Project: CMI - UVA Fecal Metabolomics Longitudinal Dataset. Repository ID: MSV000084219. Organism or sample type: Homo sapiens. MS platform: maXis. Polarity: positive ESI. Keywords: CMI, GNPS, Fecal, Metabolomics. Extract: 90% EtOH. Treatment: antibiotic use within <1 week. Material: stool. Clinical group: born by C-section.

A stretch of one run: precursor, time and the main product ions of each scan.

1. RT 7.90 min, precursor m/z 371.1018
91.057 (25%), 149.051 (50%), 163.124 (27%), 267.001 (22%)
268.977 (36%), 278.985 (24%), 285.010 (100%), 299.062 (31%)
331.296 (29%), 355.074 (57%)

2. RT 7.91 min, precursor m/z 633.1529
207.035 (12%), 208.030 (14%), 225.047 (29%), 284.034 (11%)
299.062 (14%), 301.067 (18%), 355.078 (16%), 373.101 (18%)
374.092 (14%), 633.155 (100%)

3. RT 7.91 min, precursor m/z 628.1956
223.064 (72%), 224.065 (41%), 225.042 (58%), 267.003 (46%)
285.008 (60%), 299.061 (61%), 355.069 (96%), 371.102 (100%)
372.103 (33%), 445.124 (22%)

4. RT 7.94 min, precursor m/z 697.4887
97.102 (27%), 125.094 (27%), 171.100 (23%), 227.129 (100%)
397.220 (37%), 401.241 (29%), 415.231 (26%), 492.382 (25%)
509.384 (56%), 679.473 (49%)

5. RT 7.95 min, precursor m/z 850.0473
227.925 (6%), 228.913 (6%), 431.944 (5%), 655.969 (5%)
675.972 (7%), 808.000 (100%), 808.998 (12%), 846.567 (7%)
847.574 (7%), 850.052 (15%)

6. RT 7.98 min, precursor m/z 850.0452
245.940 (5%), 299.922 (7%), 319.942 (4%), 552.541 (6%)
563.977 (5%), 666.638 (4%), 675.981 (8%), 808.002 (100%)
809.002 (16%), 850.049 (12%)

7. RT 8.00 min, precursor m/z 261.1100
116.969 (16%), 117.962 (19%), 184.085 (15%), 185.084 (19%)
217.047 (22%), 233.898 (18%), 236.879 (16%), 237.889 (19%)
251.913 (28%), 261.110 (100%)

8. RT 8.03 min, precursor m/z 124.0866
84.943 (11%), 92.947 (18%), 107.060 (8%), 115.963 (12%)
116.972 (8%), 117.940 (6%), 122.029 (9%), 124.084 (100%)

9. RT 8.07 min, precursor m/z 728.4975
108.085 (18%), 117.090 (26%), 175.132 (8%), 186.125 (7%)
215.147 (11%), 389.249 (9%), 447.298 (8%), 725.484 (7%)
726.542 (8%), 728.501 (100%)

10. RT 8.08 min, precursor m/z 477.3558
143.051 (2%), 188.082 (3%), 223.155 (3%), 227.083 (3%)
241.113 (2%), 277.151 (2%), 364.178 (3%), 428.367 (4%)
429.358 (5%), 477.356 (100%)

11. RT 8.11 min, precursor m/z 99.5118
76.932 (4%), 78.997 (19%), 81.938 (6%), 82.065 (4%)
88.003 (23%), 89.000 (10%), 97.009 (100%), 97.952 (5%)
98.006 (7%)

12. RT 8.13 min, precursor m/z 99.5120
75.931 (9%), 76.932 (9%), 83.047 (6%), 88.005 (44%)
89.003 (9%), 93.002 (8%), 97.009 (100%), 98.007 (10%)

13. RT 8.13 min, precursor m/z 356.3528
83.085 (24%), 105.073 (11%), 111.115 (14%), 115.962 (25%)
128.115 (11%), 149.135 (13%), 275.275 (13%), 321.313 (12%)
339.343 (11%), 356.350 (100%)

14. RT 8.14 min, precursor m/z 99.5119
78.999 (22%), 79.996 (10%), 84.944 (5%), 88.005 (24%)
89.000 (24%), 97.010 (100%), 98.007 (56%)

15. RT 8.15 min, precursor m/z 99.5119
79.000 (6%), 79.995 (7%), 88.004 (51%), 89.001 (4%)
92.949 (5%), 97.009 (100%), 98.008 (11%)

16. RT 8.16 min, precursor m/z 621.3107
175.015 (31%), 223.051 (100%), 246.922 (28%), 271.207 (42%)
279.114 (60%), 335.180 (38%), 509.185 (85%), 510.186 (37%)
565.247 (62%), 621.315 (55%)

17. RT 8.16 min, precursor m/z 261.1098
113.943 (8%), 119.965 (19%), 140.000 (14%), 163.056 (14%)
174.016 (9%), 194.867 (10%), 220.864 (11%), 238.879 (12%)
243.880 (7%), 261.110 (100%)

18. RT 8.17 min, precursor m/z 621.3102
223.052 (52%), 271.207 (20%), 279.115 (21%), 335.179 (53%)
453.118 (19%), 509.187 (100%), 510.190 (22%), 565.248 (71%)
566.248 (21%), 621.314 (53%)

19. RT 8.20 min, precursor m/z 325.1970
115.963 (21%), 116.971 (21%), 128.966 (14%), 152.107 (15%)
192.873 (21%), 210.885 (43%), 256.889 (28%), 261.896 (44%)
305.197 (15%), 325.199 (100%)

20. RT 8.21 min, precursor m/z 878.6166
252.269 (17%), 253.270 (10%), 264.270 (100%), 265.271 (19%)
282.280 (9%), 518.492 (17%), 536.506 (73%), 537.504 (11%)
860.609 (21%), 861.605 (10%)

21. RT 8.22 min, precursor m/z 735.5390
87.043 (54%), 108.085 (76%), 117.090 (30%), 137.108 (41%)
175.132 (41%), 264.266 (51%), 282.280 (61%), 554.515 (47%)
572.531 (100%), 573.530 (47%)

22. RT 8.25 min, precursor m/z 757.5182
184.069 (3%), 209.077 (3%), 215.146 (3%), 271.150 (3%)
389.247 (3%), 411.363 (3%), 505.333 (3%), 621.411 (3%)
755.563 (4%), 757.518 (100%)

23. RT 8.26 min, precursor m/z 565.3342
133.099 (10%), 281.293 (16%), 282.282 (32%), 283.277 (31%)
299.306 (31%), 309.329 (10%), 310.312 (75%), 327.344 (25%)
563.429 (10%), 565.337 (100%)

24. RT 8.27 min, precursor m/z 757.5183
81.031 (2%), 186.119 (2%), 215.144 (2%), 389.258 (3%)
447.293 (2%), 506.352 (2%), 563.377 (2%), 679.462 (4%)
737.507 (2%), 757.517 (100%)

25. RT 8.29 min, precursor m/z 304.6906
81.071 (24%), 116.970 (47%), 118.967 (28%), 139.986 (100%)
141.982 (60%), 158.995 (17%), 181.015 (19%), 195.076 (16%)
227.141 (16%), 260.174 (16%)

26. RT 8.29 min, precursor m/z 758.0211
87.042 (5%), 181.125 (2%), 184.074 (8%), 206.144 (2%)
429.377 (3%), 563.379 (3%), 621.411 (3%), 686.139 (2%)
756.513 (3%), 758.021 (100%)

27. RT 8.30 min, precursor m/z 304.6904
116.972 (38%), 126.967 (19%), 129.075 (17%), 139.989 (100%)
141.983 (60%), 157.077 (20%), 161.097 (23%), 187.113 (23%)
219.158 (21%), 303.128 (19%)

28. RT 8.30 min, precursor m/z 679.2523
117.089 (31%), 184.074 (28%), 302.206 (16%), 337.108 (36%)
365.135 (100%), 389.252 (23%), 409.268 (25%), 447.300 (22%)
611.400 (17%), 677.457 (29%)

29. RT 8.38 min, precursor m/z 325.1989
151.157 (11%), 230.862 (9%), 233.895 (17%), 243.885 (11%)
245.881 (26%), 261.895 (41%), 279.901 (30%), 305.073 (8%)
323.158 (10%), 325.200 (100%)

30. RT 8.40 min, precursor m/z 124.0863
80.055 (4%), 83.063 (4%), 84.052 (7%), 93.958 (5%)
115.982 (2%), 124.087 (100%)

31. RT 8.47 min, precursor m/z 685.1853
117.090 (44%), 223.068 (49%), 225.043 (50%), 266.998 (68%)
285.012 (73%), 299.063 (50%), 355.071 (100%), 371.105 (51%)
429.090 (57%), 431.098 (44%)

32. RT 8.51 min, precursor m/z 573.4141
83.085 (9%), 92.056 (9%), 97.103 (9%), 133.111 (9%)
259.172 (9%), 317.172 (100%), 318.174 (26%), 454.397 (11%)
571.434 (10%), 573.408 (66%)

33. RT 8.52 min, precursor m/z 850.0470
175.989 (4%), 227.927 (4%), 245.934 (5%), 246.918 (4%)
299.930 (4%), 319.934 (8%), 675.985 (7%), 808.000 (100%)
809.003 (16%), 850.049 (11%)

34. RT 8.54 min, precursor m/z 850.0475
173.991 (5%), 227.928 (5%), 228.911 (6%), 245.937 (10%)
543.957 (5%), 675.988 (15%), 808.002 (100%), 809.006 (15%)
847.567 (6%), 850.054 (15%)

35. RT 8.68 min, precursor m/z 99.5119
79.000 (22%), 79.993 (12%), 88.004 (78%), 89.001 (11%)
97.009 (100%), 97.953 (8%), 97.999 (30%)

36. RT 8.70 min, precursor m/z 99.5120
79.002 (7%), 83.997 (8%), 88.003 (78%), 89.002 (11%)
92.107 (2%), 93.001 (9%), 97.010 (100%), 97.073 (6%)
97.980 (4%), 98.006 (9%)

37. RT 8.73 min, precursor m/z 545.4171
95.046 (5%), 99.080 (5%), 137.107 (5%), 229.918 (4%)
233.173 (6%), 261.146 (39%), 262.152 (6%), 263.061 (4%)
543.404 (4%), 545.419 (100%)

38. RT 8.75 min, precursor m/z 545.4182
117.090 (5%), 145.099 (8%), 155.077 (9%), 175.135 (6%)
183.100 (5%), 255.234 (5%), 261.147 (49%), 498.485 (6%)
543.395 (13%), 545.418 (100%)

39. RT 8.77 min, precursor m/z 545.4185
91.054 (8%), 117.090 (15%), 137.098 (8%), 179.147 (7%)
195.049 (7%), 261.147 (28%), 267.172 (6%), 447.294 (7%)
543.396 (8%), 545.415 (100%)

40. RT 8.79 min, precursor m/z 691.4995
81.030 (25%), 99.077 (22%), 115.074 (37%), 117.091 (100%)
137.106 (39%), 175.134 (54%), 186.122 (42%), 447.291 (38%)
552.530 (32%), 688.137 (30%)

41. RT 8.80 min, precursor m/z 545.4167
99.116 (6%), 121.102 (4%), 138.102 (4%), 151.072 (5%)
175.139 (6%), 261.147 (37%), 293.176 (6%), 474.320 (4%)
543.407 (8%), 545.413 (100%)

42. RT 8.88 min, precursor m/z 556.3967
81.031 (60%), 87.045 (49%), 108.086 (70%), 115.076 (63%)
117.090 (100%), 137.107 (29%), 175.134 (32%), 233.180 (24%)
389.254 (34%), 447.297 (23%)

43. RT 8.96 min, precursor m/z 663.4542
327.076 (40%), 383.141 (36%), 439.203 (52%), 495.268 (38%)
496.273 (18%), 551.331 (49%), 607.393 (91%), 608.396 (37%)
661.544 (14%), 663.462 (100%)

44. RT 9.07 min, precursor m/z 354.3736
88.078 (7%), 98.983 (6%), 107.014 (7%), 109.042 (8%)
175.972 (6%), 243.087 (7%), 285.021 (6%), 317.172 (6%)
328.918 (8%), 354.376 (100%)

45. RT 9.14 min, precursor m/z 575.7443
81.029 (40%), 87.044 (59%), 99.079 (44%), 108.084 (100%)
117.092 (62%), 137.107 (49%), 166.128 (36%), 175.134 (29%)
447.293 (56%), 563.380 (26%)

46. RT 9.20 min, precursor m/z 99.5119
78.985 (12%), 78.999 (11%), 83.997 (18%), 84.994 (11%)
88.005 (35%), 89.000 (27%), 97.008 (100%)

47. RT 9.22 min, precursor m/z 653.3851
145.061 (14%), 280.264 (11%), 308.259 (26%), 309.261 (10%)
326.268 (18%), 337.104 (66%), 338.109 (11%), 395.288 (10%)
413.307 (11%), 653.388 (100%)

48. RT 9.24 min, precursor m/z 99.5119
78.998 (14%), 80.936 (13%), 83.999 (12%), 88.004 (96%)
89.005 (21%), 97.010 (100%), 98.006 (42%)

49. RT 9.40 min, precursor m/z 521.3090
85.101 (7%), 93.072 (13%), 149.048 (9%), 157.101 (12%)
191.005 (7%), 253.104 (7%), 256.261 (9%), 415.044 (7%)
503.468 (8%), 521.309 (100%)

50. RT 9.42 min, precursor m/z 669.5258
97.099 (6%), 227.196 (7%), 282.284 (5%), 309.278 (5%)
327.195 (5%), 387.218 (5%), 411.249 (5%), 652.629 (8%)
667.516 (10%), 669.531 (100%)

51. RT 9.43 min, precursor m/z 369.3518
81.069 (15%), 95.085 (17%), 109.101 (21%), 121.101 (12%)
135.116 (14%), 147.117 (39%), 149.133 (15%), 161.132 (32%)
175.147 (16%), 369.354 (100%)

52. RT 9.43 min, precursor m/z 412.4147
83.084 (17%), 97.101 (21%), 128.111 (13%), 149.042 (18%)
255.211 (19%), 369.379 (17%), 377.373 (13%), 394.404 (21%)
410.360 (16%), 412.418 (100%)

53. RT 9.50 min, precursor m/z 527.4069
123.042 (5%), 175.132 (5%), 215.107 (11%), 243.136 (20%)
250.255 (15%), 268.267 (6%), 268.303 (5%), 352.264 (5%)
507.499 (5%), 527.410 (100%)

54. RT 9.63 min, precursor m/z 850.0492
175.987 (7%), 227.925 (7%), 228.910 (5%), 245.937 (11%)
246.920 (6%), 543.957 (5%), 563.971 (5%), 675.979 (13%)
808.001 (100%), 809.001 (16%)

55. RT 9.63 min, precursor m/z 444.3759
119.085 (27%), 121.105 (12%), 129.068 (10%), 145.103 (25%)
157.100 (23%), 175.150 (11%), 189.164 (15%), 209.136 (14%)
388.320 (19%), 444.377 (100%)

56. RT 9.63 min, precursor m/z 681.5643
283.263 (6%), 309.276 (9%), 337.102 (15%), 338.109 (3%)
365.139 (17%), 366.146 (4%), 401.225 (10%), 411.345 (3%)
679.555 (4%), 681.564 (100%)

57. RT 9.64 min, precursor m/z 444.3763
95.084 (39%), 107.086 (35%), 131.083 (33%), 137.131 (28%)
145.099 (40%), 159.117 (34%), 169.102 (26%), 185.131 (25%)
388.316 (28%), 444.375 (100%)

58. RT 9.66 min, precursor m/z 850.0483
185.946 (5%), 227.927 (7%), 228.910 (8%), 245.935 (14%)
246.919 (5%), 299.926 (5%), 675.973 (8%), 808.002 (100%)
809.001 (22%), 850.052 (7%)

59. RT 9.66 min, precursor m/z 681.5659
99.042 (3%), 284.270 (3%), 309.277 (11%), 337.106 (15%)
365.140 (20%), 366.139 (6%), 401.234 (11%), 402.227 (3%)
629.423 (3%), 681.561 (100%)

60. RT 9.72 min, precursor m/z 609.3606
108.084 (15%), 111.082 (6%), 117.089 (20%), 147.118 (5%)
157.119 (10%), 175.134 (7%), 349.266 (8%), 606.498 (6%)
607.521 (5%), 609.360 (100%)

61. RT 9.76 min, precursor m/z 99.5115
84.993 (8%), 88.003 (29%), 97.009 (100%)

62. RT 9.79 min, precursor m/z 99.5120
84.947 (12%), 84.991 (11%), 88.003 (85%), 89.003 (40%)
97.010 (100%), 98.007 (60%)

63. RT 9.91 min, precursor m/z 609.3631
95.088 (5%), 97.063 (6%), 165.053 (6%), 165.088 (5%)
199.056 (7%), 271.108 (7%), 411.366 (5%), 563.555 (5%)
607.464 (8%), 609.361 (100%)

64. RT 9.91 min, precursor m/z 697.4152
99.080 (6%), 117.092 (8%), 125.093 (8%), 195.103 (6%)
296.259 (5%), 399.214 (5%), 415.277 (5%), 695.521 (5%)
695.570 (10%), 697.409 (100%)

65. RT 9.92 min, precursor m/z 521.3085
87.040 (5%), 97.064 (5%), 109.054 (6%), 131.004 (6%)
139.007 (5%), 230.195 (6%), 237.151 (6%), 312.143 (5%)
333.796 (5%), 521.308 (100%)

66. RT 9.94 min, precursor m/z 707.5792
87.043 (10%), 99.082 (11%), 117.093 (18%), 190.901 (9%)
365.139 (62%), 366.138 (15%), 648.100 (14%), 648.455 (9%)
648.766 (10%), 707.580 (100%)
